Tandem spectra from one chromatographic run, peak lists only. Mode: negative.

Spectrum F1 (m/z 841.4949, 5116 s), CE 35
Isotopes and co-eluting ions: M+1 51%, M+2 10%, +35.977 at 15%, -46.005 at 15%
mz = [415.106,511.986,586.276,732.109,782.231,796.493,806.524,809.139,822.311,823.850];
intensity = [367,999,299,524,517,525,379,289,475,366];

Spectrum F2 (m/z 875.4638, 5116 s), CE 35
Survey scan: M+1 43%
mz = [343.404,527.162,551.129,658.097,784.219,815.442,820.829,829.767,830.653,840.745];
intensity = [278,242,233,361,261,198,260,999,302,344];

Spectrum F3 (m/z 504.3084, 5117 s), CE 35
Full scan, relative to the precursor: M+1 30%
mz = [224.188,279.316];
intensity = [33,999];

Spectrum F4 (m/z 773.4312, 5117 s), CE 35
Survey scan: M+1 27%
mz = [461.427,479.447,622.308,683.640,711.715,714.914,725.541,726.968,729.383,755.490];
intensity = [338,464,524,316,404,567,274,719,291,999];

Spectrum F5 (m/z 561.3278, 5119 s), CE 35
mz = [253.037,279.285,341.124,454.867,461.539,469.332,515.284,525.598,533.825,543.578];
intensity = [64,701,62,84,74,42,999,54,61,72];

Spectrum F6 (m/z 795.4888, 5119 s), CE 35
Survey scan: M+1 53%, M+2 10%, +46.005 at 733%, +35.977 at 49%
mz = [249.213,253.220,327.283,485.259,539.118,545.396,559.070,559.671,563.359,730.987];
intensity = [491,309,324,354,362,611,311,305,359,999];

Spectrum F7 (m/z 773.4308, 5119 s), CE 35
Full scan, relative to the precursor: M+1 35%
mz = [443.832,447.529,537.484,640.619,663.434,727.648,729.320,737.367,742.494,755.632];
intensity = [205,191,164,184,372,199,848,217,999,285];

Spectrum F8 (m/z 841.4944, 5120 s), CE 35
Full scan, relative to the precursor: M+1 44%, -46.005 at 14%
mz = [324.210,496.669,579.439,724.304,737.606,783.210,799.397,805.677,825.133,826.677];
intensity = [270,299,251,295,255,334,378,353,999,333];

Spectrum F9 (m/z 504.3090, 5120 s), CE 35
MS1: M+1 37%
mz = [224.010,279.318,468.118];
intensity = [46,999,32];

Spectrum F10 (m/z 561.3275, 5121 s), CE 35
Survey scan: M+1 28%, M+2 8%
mz = [253.236,279.331,515.242];
intensity = [32,797,999];

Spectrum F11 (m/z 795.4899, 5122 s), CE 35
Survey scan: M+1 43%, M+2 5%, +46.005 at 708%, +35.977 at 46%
mz = [249.225,253.142,291.227,309.219,327.265,446.154,545.367,731.044,749.541,777.535];
intensity = [346,284,224,199,226,184,585,999,339,196];

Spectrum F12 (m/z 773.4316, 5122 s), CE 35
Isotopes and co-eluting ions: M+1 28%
mz = [479.356,537.364,566.294,635.045,713.878,727.408,729.398,741.385,755.739,758.730];
intensity = [303,335,371,424,370,286,270,370,999,615];

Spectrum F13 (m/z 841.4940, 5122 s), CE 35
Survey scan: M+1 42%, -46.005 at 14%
mz = [329.169,556.359,605.432,723.539,741.149,759.845,774.910,783.455,787.118,825.617];
intensity = [427,679,999,426,385,675,545,523,458,830];

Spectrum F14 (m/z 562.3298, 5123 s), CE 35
mz = [253.183,269.034,279.292,280.304,311.144,431.226,515.710,516.384,544.902];
intensity = [71,999,112,387,57,127,301,549,71];

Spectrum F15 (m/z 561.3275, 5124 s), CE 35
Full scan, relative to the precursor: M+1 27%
mz = [253.039,279.351,515.170];
intensity = [52,590,999];

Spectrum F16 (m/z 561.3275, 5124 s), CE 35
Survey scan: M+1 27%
mz = [253.047,269.144,279.248,280.312,431.192,502.094,515.679,516.305,544.418,545.288];
intensity = [42,999,466,467,205,34,185,801,80,52];

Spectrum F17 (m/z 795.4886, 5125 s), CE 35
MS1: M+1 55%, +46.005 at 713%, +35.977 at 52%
mz = [249.300,253.162,291.246,327.262,545.244,559.545,731.101,741.482,749.278,749.927];
intensity = [310,429,195,378,531,189,803,176,999,330];

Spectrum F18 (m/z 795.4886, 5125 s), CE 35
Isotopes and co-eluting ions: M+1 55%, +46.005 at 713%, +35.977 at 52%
mz = [253.172,327.380,420.508,545.287,546.201,636.538,731.829,750.352,752.094,765.929];
intensity = [176,197,184,491,519,195,297,999,292,204];

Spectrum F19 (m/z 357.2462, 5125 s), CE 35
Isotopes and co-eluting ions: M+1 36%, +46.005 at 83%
mz = [227.089,228.199,229.270,243.306,271.340,285.289,313.191,323.341,339.219,341.236];
intensity = [35,33,53,39,63,45,85,138,999,60];

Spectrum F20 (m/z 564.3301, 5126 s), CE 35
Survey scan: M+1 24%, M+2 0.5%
mz = [504.400];
intensity = [999];

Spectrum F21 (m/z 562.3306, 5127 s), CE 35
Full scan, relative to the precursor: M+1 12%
mz = [253.087,253.987,269.013,279.271,280.309,431.130,515.736,516.408,526.179,544.301];
intensity = [49,45,570,551,603,53,842,999,39,74];

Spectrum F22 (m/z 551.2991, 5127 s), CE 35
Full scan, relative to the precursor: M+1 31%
mz = [225.098,314.089,443.417,471.995,479.199,507.398,515.203,521.600,533.459,549.471];
intensity = [497,426,385,391,938,999,818,521,823,433];

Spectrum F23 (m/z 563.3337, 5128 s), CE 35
mz = [253.209,269.064,279.250,280.247,281.351,431.187,442.825,515.853,517.052,545.218];
intensity = [47,999,71,117,63,173,63,38,286,34];

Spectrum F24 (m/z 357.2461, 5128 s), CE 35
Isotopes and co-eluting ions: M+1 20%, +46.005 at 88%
mz = [128.040,215.179,257.168,271.147,285.234,313.349,323.355,338.386,339.292,341.406];
intensity = [47,34,33,31,53,55,142,98,999,108];

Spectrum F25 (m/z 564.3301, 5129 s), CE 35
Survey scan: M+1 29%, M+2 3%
mz = [504.367];
intensity = [999];

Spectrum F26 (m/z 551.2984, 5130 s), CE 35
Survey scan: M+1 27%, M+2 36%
mz = [329.096,348.887,449.331,455.081,461.412,490.001,504.845,507.333,513.340,533.371];
intensity = [548,410,330,475,315,323,689,999,555,689];

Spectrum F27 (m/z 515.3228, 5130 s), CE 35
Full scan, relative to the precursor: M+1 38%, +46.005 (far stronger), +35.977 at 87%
mz = [253.120,279.288,313.063,429.309,447.061,469.102,469.870,471.107,497.156,497.895];
intensity = [62,999,50,34,33,50,34,67,104,52];

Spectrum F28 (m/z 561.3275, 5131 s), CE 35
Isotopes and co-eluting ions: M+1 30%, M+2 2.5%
mz = [255.260,269.167,270.214,279.279,280.246,281.333,431.207,443.293,516.158,517.089];
intensity = [39,999,71,76,102,65,185,67,60,269];

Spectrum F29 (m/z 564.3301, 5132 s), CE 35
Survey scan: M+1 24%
mz = [269.166,270.115,504.451,518.308];
intensity = [37,33,999,31];

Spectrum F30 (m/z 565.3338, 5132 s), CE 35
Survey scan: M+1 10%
mz = [269.080,504.609,505.445,519.181,521.109];
intensity = [31,225,999,34,67];

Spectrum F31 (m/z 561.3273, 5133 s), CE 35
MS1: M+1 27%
mz = [253.213,269.117,270.140,431.216,443.230,501.328,517.153,519.405];
intensity = [40,999,35,194,34,33,451,33];

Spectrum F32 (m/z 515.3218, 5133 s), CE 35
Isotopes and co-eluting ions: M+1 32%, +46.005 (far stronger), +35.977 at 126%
mz = [203.099,253.077,279.279,350.174,351.067,367.381,467.705,471.327,479.008,497.095];
intensity = [36,107,999,31,35,45,32,92,48,211];

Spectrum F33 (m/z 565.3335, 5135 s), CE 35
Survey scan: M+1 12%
mz = [504.575,505.414,521.130];
intensity = [149,999,86];

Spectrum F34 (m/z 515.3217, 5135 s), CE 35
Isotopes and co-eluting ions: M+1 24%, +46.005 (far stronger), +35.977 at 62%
mz = [253.154,307.352,430.949,439.186,443.071,446.230,468.922,471.069,497.325,498.540];
intensity = [983,301,407,551,354,271,901,562,999,247];

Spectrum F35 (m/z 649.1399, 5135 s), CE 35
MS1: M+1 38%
mz = [243.286,417.462,431.410,447.500,462.825,556.875,575.084,602.692,605.338,607.159];
intensity = [72,57,79,123,46,93,72,125,999,46];

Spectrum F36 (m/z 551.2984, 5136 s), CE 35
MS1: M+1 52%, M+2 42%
mz = [225.210,295.226,325.339,334.044,349.167,383.309,467.415,506.422,515.331,532.972];
intensity = [537,580,518,548,457,615,477,999,628,816];

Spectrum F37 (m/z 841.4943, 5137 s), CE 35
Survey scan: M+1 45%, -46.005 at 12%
mz = [415.220,493.321,561.573,563.537,581.368,586.168,675.217,715.880,753.573,797.323];
intensity = [540,678,925,941,879,658,999,823,687,728];

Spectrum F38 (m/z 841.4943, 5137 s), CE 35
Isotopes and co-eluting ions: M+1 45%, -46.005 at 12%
mz = [512.229,555.438,582.414,639.649,676.143,750.773,761.661,795.926,798.509,824.275];
intensity = [575,515,319,413,470,334,697,999,458,583];

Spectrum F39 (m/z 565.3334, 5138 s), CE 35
mz = [504.449,505.377];
intensity = [181,999];

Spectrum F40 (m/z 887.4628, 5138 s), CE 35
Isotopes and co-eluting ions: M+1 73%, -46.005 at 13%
mz = [571.659,657.031,761.501,829.610,841.232,841.868,851.412,865.879,868.781,869.639];
intensity = [134,144,172,287,771,218,999,190,125,141];

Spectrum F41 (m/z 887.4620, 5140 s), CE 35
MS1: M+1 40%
mz = [556.107,560.199,596.275,659.328,725.310,753.569,812.257,841.489,869.320,871.650];
intensity = [235,242,233,523,347,214,320,999,567,697];

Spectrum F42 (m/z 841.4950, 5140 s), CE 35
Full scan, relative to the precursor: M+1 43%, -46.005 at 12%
mz = [396.733,398.187,461.069,562.819,728.267,779.271,795.319,796.406,797.624,824.509];
intensity = [613,468,605,947,883,389,556,454,999,399];

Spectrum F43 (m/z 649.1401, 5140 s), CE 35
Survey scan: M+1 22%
mz = [292.206,337.376,413.496,469.020,564.375,573.538,602.731,605.230,630.470,631.206];
intensity = [56,63,77,219,124,80,132,999,125,188];

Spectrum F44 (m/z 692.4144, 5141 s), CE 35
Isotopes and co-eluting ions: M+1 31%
mz = [215.179,407.769,458.052,476.425,531.040,546.614,616.520,646.299,674.517];
intensity = [520,37,54,305,60,33,76,33,999];

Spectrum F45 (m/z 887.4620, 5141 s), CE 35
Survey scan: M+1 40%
mz = [675.845,694.475,705.194,753.457,824.088,841.992,842.606,845.182,852.725,870.576];
intensity = [99,116,153,107,101,999,110,188,130,217];

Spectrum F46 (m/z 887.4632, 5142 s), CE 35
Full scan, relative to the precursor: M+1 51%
mz = [297.142,299.254,476.687,657.195,704.351,723.271,825.234,841.406,849.466,869.424];
intensity = [167,181,181,186,156,274,202,999,328,501];

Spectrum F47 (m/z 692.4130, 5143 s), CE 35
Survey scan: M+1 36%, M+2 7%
mz = [215.205,279.214,394.268,476.329,583.651,616.373,674.490];
intensity = [469,703,54,247,30,63,999];

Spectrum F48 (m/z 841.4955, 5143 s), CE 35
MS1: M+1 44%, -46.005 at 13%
mz = [563.182,564.413,676.374,685.815,753.754,757.972,779.801,796.537,824.473,825.244];
intensity = [595,383,959,488,402,360,325,258,999,273];

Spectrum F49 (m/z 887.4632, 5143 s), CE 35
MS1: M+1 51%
mz = [411.378,471.505,556.275,564.359,815.672,841.301,842.688,851.223,869.386,870.718];
intensity = [46,103,152,102,72,999,307,65,100,77];

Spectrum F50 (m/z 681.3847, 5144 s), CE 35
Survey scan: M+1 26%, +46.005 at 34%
mz = [213.254,235.016,249.290,253.063,431.250,449.339,519.334,547.545,637.279,663.350];
intensity = [86,71,415,80,290,999,41,44,197,61];

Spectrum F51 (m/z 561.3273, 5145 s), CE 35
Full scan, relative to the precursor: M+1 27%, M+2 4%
mz = [253.180,279.323,515.151];
intensity = [117,722,999];

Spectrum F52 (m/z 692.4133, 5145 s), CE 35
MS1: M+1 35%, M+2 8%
mz = [215.062,279.238,412.353,458.294,476.385,587.293,616.344,646.061,674.427];
intensity = [709,763,44,39,166,31,149,50,999];

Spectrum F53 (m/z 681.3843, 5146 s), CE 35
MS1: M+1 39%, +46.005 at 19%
mz = [213.090,249.249,253.129,431.359,449.265,486.021,637.349,662.701,663.720,667.304];
intensity = [99,256,68,279,999,30,102,41,60,30];

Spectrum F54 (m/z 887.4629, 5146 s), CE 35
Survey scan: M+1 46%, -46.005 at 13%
mz = [558.624,748.997,757.653,767.811,828.730,842.356,848.928,851.242,852.555,867.616];
intensity = [336,564,814,932,786,952,415,887,497,999];

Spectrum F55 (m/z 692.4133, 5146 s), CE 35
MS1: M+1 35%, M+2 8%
mz = [215.095,216.171,279.264,280.340,476.387,477.409,634.681,647.200,674.413,675.492];
intensity = [676,150,815,365,276,153,88,70,717,999];

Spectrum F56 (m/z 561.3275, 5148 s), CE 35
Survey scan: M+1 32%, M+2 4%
mz = [253.065,279.330,515.224];
intensity = [90,759,999];

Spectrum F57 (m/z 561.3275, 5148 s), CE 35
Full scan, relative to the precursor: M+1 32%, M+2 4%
mz = [269.157,279.293,280.248,431.160,515.744,516.352,526.096,544.067];
intensity = [999,475,447,143,345,787,56,44];

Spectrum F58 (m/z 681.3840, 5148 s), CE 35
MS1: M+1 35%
mz = [213.099,249.257,253.162,431.304,449.325,554.505,635.234,637.352,663.131,663.780];
intensity = [96,221,91,278,999,33,40,156,87,32];

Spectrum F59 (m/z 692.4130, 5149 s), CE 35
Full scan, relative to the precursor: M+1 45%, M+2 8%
mz = [215.219,216.156,279.257,280.341,476.411,587.524,647.357,657.508,674.471,675.452];
intensity = [934,167,779,391,215,102,62,54,862,999];

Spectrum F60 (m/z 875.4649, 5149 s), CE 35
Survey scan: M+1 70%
mz = [358.879,657.406,678.248,733.764,747.307,753.060,779.272,813.069,814.621,829.217];
intensity = [100,96,112,133,100,92,99,157,174,999];

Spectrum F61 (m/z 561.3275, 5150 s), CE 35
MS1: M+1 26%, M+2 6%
mz = [253.214,279.344,515.155,543.458];
intensity = [78,788,999,32];

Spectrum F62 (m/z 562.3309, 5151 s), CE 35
mz = [254.197,269.062,279.290,311.108,431.253,443.238,502.453,515.515,516.373,543.890];
intensity = [67,999,304,121,273,41,52,102,500,50];

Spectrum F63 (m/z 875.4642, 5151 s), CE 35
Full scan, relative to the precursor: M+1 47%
mz = [519.223,569.612,604.381,711.596,761.485,796.009,815.573,829.373,831.100,857.194];
intensity = [261,663,285,243,223,294,412,999,392,359];

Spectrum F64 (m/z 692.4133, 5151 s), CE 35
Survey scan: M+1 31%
mz = [215.145,216.122,279.287,315.252,476.266,477.335,587.064,616.369,674.496,675.559];
intensity = [514,92,465,44,99,111,95,48,999,765];

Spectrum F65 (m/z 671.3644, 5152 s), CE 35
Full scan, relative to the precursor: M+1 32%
mz = [249.167,461.324,485.149,542.931,562.959,607.206,609.567,625.215,627.124,652.899];
intensity = [242,90,341,105,101,210,94,999,81,125];

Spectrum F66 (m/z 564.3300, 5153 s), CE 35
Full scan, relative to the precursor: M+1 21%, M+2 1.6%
mz = [269.013,270.186,432.273,504.444];
intensity = [44,107,35,999];

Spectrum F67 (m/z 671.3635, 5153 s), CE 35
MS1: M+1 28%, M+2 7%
mz = [249.177,485.153,542.880,563.834,575.475,607.314,625.152,627.407,633.036,653.216];
intensity = [348,441,144,105,88,86,999,158,112,113];

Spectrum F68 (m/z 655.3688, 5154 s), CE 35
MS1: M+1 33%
mz = [215.058,253.085,377.318,395.225,439.302,570.955,619.316,627.709,636.669,637.341];
intensity = [97,313,999,968,113,104,91,138,92,207];

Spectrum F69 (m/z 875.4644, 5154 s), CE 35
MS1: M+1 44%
mz = [397.304,639.344,731.218,742.744,829.310,830.442,831.391,840.173,857.926,859.252];
intensity = [254,130,252,257,539,999,154,394,324,164];

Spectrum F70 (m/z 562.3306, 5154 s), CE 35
mz = [269.111,279.214,311.104,431.205,516.173,517.138,543.360,544.605];
intensity = [999,82,40,266,340,48,42,47];

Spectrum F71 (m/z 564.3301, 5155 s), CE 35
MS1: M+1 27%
mz = [269.295,270.183,504.430];
intensity = [89,68,999];

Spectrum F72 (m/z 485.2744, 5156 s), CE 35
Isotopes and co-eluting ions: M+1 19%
mz = [249.199,280.316,428.417,429.387,439.108,441.343,466.479,467.466,469.396,470.398];
intensity = [377,612,429,546,461,226,207,639,941,999];

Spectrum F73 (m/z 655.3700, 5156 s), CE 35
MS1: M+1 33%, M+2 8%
mz = [233.253,253.148,277.316,377.344,395.292,410.838,493.321,609.336,637.286,639.173];
intensity = [68,134,999,477,765,41,47,86,190,56];

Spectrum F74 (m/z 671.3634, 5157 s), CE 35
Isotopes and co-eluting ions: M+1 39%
mz = [249.295,253.112,393.145,485.143,543.118,595.002,607.032,625.108,627.399,653.155];
intensity = [337,96,126,222,119,130,222,999,159,120];

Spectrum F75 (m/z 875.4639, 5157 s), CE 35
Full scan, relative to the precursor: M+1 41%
mz = [397.165,595.650,790.350,791.939,799.147,814.622,829.437,830.401,839.488,858.525];
intensity = [96,82,157,246,109,292,999,380,122,192];

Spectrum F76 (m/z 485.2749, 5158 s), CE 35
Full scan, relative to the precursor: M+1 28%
mz = [249.225,277.245,280.248,421.162,422.226,427.267,429.343,467.418,469.429,470.443];
intensity = [487,315,778,727,494,397,437,918,999,907];

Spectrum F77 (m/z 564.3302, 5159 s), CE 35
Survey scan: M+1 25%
mz = [269.010,270.115,432.238,504.360];
intensity = [56,101,35,999];

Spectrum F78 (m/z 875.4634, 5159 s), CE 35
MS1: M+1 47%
mz = [551.551,698.330,709.362,710.478,797.482,816.433,818.242,830.104,840.484,857.548];
intensity = [275,307,353,594,288,404,356,999,380,314];

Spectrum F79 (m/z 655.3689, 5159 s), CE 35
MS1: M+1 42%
mz = [235.138,253.079,277.294,326.175,367.305,377.283,395.245,447.183,609.312,637.476];
intensity = [98,198,999,97,94,882,970,118,186,311];

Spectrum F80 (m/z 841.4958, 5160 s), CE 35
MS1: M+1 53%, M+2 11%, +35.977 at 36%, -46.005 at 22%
mz = [379.317,563.365,596.193,627.494,675.122,757.042,787.589,813.420,823.626,824.619];
intensity = [999,312,276,541,358,314,290,537,290,403];

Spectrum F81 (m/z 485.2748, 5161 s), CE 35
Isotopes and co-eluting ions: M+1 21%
mz = [249.267,421.183,422.314,429.429,438.704,440.937,466.223,467.290,469.381,470.418];
intensity = [512,482,285,535,399,239,206,346,999,729];

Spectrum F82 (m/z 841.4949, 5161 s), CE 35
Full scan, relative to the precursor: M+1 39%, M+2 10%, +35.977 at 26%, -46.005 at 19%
mz = [563.330,639.930,651.195,727.812,731.163,759.550,779.457,781.391,795.460,823.616];
intensity = [426,546,360,392,427,404,364,999,424,733];

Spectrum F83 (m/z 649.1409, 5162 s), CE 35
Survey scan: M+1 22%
mz = [250.293,269.210,282.862,532.081,565.491,581.159,594.443,605.267,613.398,631.184];
intensity = [86,36,40,66,39,45,49,999,76,72];

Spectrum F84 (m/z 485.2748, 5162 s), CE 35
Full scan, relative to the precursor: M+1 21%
mz = [280.224,427.515,429.455,440.191,443.669,450.032,455.382,467.340,469.378,470.420];
intensity = [675,190,442,802,308,214,323,436,971,999];

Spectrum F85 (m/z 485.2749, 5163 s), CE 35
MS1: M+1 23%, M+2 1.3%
mz = [280.274,387.286,421.308,428.339,430.397,440.160,467.526,468.422,469.458,470.418];
intensity = [538,306,779,377,328,549,568,529,917,999];

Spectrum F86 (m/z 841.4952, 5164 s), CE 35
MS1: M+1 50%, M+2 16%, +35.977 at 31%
mz = [581.245,617.325,619.551,627.347,721.618,777.247,787.885,805.752,809.331,812.854];
intensity = [795,587,817,703,775,925,999,421,479,754];

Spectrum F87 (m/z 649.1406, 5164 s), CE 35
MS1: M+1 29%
mz = [436.724,516.841,551.371,564.483,567.763,603.491,604.381,605.369,630.785,631.482];
intensity = [50,60,87,68,60,55,95,999,94,122];

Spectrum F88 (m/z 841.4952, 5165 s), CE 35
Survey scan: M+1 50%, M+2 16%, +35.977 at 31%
mz = [431.328,581.273,658.046,679.245,758.443,782.015,795.841,806.333,825.935,828.872];
intensity = [422,293,294,447,335,476,999,481,423,360];

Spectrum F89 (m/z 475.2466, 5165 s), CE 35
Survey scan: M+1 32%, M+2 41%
mz = [391.353,429.322,430.426,431.266,432.265,456.676,457.397,458.003,458.732,460.354];
intensity = [221,777,999,662,229,994,764,879,464,385];

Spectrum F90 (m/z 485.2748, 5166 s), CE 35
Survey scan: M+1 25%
mz = [280.225,323.740,429.411,430.363,440.016,440.715,450.280,468.328,469.492,470.487];
intensity = [532,337,654,328,426,360,518,514,999,827];

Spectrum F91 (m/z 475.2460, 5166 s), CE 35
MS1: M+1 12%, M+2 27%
mz = [277.342,303.136,384.838,386.091,429.315,430.266,431.238,439.400,456.673,457.898];
intensity = [237,405,403,757,716,719,672,858,579,999];

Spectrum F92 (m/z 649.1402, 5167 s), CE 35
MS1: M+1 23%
mz = [410.352,455.120,564.580,577.240,602.483,605.293,606.631,613.512,626.763,634.256];
intensity = [85,42,82,84,38,999,82,121,97,34];

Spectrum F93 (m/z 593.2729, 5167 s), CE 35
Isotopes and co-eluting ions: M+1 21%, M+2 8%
mz = [232.833,241.087,277.299,299.057,315.058,413.321,477.332,546.937,575.396,578.058];
intensity = [88,330,999,414,503,571,59,181,343,83];

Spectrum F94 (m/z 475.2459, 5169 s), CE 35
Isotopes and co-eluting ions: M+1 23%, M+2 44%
mz = [319.147,357.318,386.321,411.413,429.194,431.303,457.315,458.094,459.092,460.219];
intensity = [183,131,263,212,999,540,452,194,181,245];

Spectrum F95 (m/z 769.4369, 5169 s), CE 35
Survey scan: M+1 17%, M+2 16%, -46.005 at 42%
mz = [527.249,533.497,549.622,639.028,673.777,675.612,723.467,724.400,751.166,764.502];
intensity = [436,548,722,371,355,382,564,687,999,556];

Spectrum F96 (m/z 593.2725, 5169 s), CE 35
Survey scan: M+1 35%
mz = [192.927,241.000,284.187,299.244,315.185,413.230,453.448,505.405,555.055,575.214];
intensity = [152,925,138,999,933,815,120,151,121,541];

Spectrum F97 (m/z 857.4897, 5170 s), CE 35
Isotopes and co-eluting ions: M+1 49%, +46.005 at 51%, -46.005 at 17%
mz = [513.303,526.389,600.355,710.685,723.662,771.104,773.191,797.690,810.431,811.110];
intensity = [346,195,246,172,359,414,251,226,321,999];

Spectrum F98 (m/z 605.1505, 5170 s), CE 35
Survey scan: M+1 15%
mz = [225.091,269.143,443.228,473.278,545.234,560.380,561.320,563.348,586.470,587.381];
intensity = [41,999,64,419,474,34,42,744,62,72];

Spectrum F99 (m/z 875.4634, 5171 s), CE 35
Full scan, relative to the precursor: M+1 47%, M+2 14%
mz = [543.217,577.002,637.401,693.510,695.467,817.438,829.052,829.931,856.637,857.395];
intensity = [104,81,81,216,80,158,999,102,92,150];

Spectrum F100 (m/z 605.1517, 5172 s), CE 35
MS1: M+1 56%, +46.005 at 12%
mz = [269.065,310.945,455.205,473.305,545.285,558.205,559.271,563.249,587.393];
intensity = [999,58,55,341,310,37,46,849,64];

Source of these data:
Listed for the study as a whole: Petroselinum crispum, blank sample
MS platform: LTQ-FT (Thermo Fisher Scientific)
Run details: treatment: cultivation shelf grown, 34S labeled; cultivar: Paramount; organism: Petroselinum crispum; tissue: shoot
Study: LC-MS analysis of parsley
Accession: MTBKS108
